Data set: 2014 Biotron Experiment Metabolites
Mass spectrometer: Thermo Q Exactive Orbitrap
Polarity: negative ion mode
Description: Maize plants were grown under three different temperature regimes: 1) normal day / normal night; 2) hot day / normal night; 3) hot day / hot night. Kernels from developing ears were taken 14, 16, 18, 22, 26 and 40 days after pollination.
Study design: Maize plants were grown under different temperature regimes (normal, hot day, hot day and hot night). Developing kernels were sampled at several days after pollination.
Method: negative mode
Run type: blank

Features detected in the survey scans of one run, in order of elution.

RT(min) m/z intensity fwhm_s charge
6.54 113.018 2.8e4 5 -
6.54 99.020 2.3e4 12 -
6.54 219.000 2.3e4 11 -
6.55 91.013 4.1e4 5 -
6.55 90.981 2.5e4 3 -
6.56 174.950 2.4e4 6 -
6.56 197.029 2.1e4 7 -
6.56 153.030 1.9e4 13 -
6.57 75.008 8.7e4 14 -
6.57 151.012 2.2e4 24 -
6.57 464.869 1.5e4 8 -
6.58 84.008 7.7e4 53 -
6.58 111.009 2.4e4 2 -
6.60 90.980 3.1e4 14 -
6.60 96.960 2.0e5 7 -
6.61 173.926 4.8e4 361 -
6.61 90.992 2.7e4 7 -
6.61 254.043 1.6e4 9 -
6.61 146.961 1.5e5 3 -
6.61 125.036 2.7e4 40 -
6.61 126.020 2.6e4 60 -
6.62 88.003 1.4e5 7 -
6.62 112.972 3.7e4 10 -
6.62 90.994 3.6e4 8 -
6.62 157.025 2.4e4 15 -
6.62 129.936 2.4e4 15 -
6.62 111.008 1.9e4 2 -
6.63 78.958 3.0e4 3 -
6.63 139.015 2.3e4 58 -
6.64 128.035 4.7e4 25 -
6.65 117.019 5.7e4 23 -
6.65 218.067 3.0e4 11 -
6.66 200.056 6.6e4 10 -
6.66 123.020 2.9e4 38 -
6.66 155.035 1.6e4 19 -
6.66 332.060 1.5e4 9 -
6.67 182.046 5.0e4 12 -
6.67 141.019 3.1e4 23 -
6.67 100.933 2.0e4 11 -
6.67 157.050 1.5e4 7 -
6.68 264.072 3.5e4 9 -
6.68 140.035 3.5e4 17 -
6.68 90.981 2.6e4 5 -
6.69 96.960 2.0e5 3 -
6.70 230.956 1.1e5 494 -
6.70 212.979 2.0e4 12 -
6.70 232.902 2.0e4 4 -
6.70 78.958 3.2e4 8 -
6.70 249.918 1.6e4 5 -
6.71 89.024 1.2e5 38 -
6.71 112.982 6.6e4 11 -
6.72 138.031 1.8e4 14 -
6.72 234.369 1.6e4 5 -
6.72 294.119 1.6e4 5 -
6.73 94.925 1.5e4 5 -
6.73 127.015 1.1e5 303 -
6.73 141.031 4.8e4 74 -
6.73 189.889 3.1e4 6 -
6.74 96.960 1.9e5 2 -
6.74 308.912 4.7e4 63 -
6.74 248.078 2.9e4 17 -
6.74 248.114 2.4e4 9 -
6.75 142.015 1.6e4 6 -
6.76 88.003 1.1e5 27 -
6.76 75.008 9.3e4 18 -
6.76 246.098 5.5e4 9 -
6.76 306.094 4.2e4 15 -
6.77 192.971 2.2e4 54 -
6.77 89.024 1.3e5 33 -
6.77 91.013 3.8e4 5 -
6.77 296.065 2.0e4 8 -
6.77 91.022 1.6e4 7 -
6.78 222.983 1.6e4 11 -
6.79 202.072 2.0e4 14 -
6.79 336.858 1.8e4 5 -
6.79 224.999 1.7e4 25 -
6.79 152.047 1.5e4 12 -
6.79 96.960 1.9e5 2 -
6.79 146.961 1.4e5 3 -
6.79 134.036 1.6e4 6 -
6.80 107.025 1.6e4 1 -
6.80 179.056 1.6e4 4 -
6.80 266.847 1.6e4 8 -
6.81 91.026 2.9e4 12 -
6.81 111.009 2.7e4 14 -
6.81 256.901 2.2e4 13 -
6.82 146.961 1.4e5 3 -
6.82 112.972 3.8e4 5 -
6.82 90.993 3.5e4 2 -
6.83 260.916 2.2e4 30 -
6.84 129.019 2.9e4 103 -
6.84 138.907 1.6e4 4 -
6.85 125.024 2.5e4 13 -
6.85 156.895 1.9e4 18 -
6.86 143.035 2.0e4 31 -
6.87 174.950 2.2e4 5 -
6.89 94.925 1.8e4 9 -
6.89 96.009 3.1e4 62 -
6.90 93.020 1.7e4 1 -
6.90 197.963 3.4e4 51 -
